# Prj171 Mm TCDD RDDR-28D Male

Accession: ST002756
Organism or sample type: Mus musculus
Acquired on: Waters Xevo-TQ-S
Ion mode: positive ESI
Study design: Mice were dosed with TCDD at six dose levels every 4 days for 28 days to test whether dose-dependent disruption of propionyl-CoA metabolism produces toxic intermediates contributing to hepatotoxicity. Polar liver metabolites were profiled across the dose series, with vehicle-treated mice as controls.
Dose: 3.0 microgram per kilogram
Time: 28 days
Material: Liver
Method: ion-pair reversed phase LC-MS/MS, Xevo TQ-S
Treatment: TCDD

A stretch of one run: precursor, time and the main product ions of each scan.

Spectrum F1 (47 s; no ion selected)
mz = 150.100,194.000
Height = 1.00,0.93

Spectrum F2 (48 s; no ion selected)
mz = 150.100,194.000,208.000
Height = 1.00,0.68,0.02

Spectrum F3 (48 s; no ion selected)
mz = 150.100,156.100,194.000
Height = 1.00,0.02,0.57

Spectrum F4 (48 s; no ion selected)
mz = 150.100,194.000
Height = 1.00,0.59

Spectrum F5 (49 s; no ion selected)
mz = 150.100,156.100,194.000
Height = 1.00,0.04,0.55

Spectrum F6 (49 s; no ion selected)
mz = 150.100,156.100,194.000
Height = 1.00,0.06,0.70

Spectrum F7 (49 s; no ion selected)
mz = 150.100,156.100,194.000
Height = 1.00,0.05,0.55

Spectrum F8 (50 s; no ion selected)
mz = 150.100,156.100,194.000
Height = 1.00,0.03,0.76

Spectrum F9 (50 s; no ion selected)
mz = 150.100,194.000
Height = 1.00,0.68

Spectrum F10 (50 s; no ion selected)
mz = 150.100,194.000
Height = 1.00,0.67

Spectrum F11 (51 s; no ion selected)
mz = 150.100,194.000
Height = 0.93,1.00

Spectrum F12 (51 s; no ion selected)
mz = 150.100,194.000
Height = 0.86,1.00
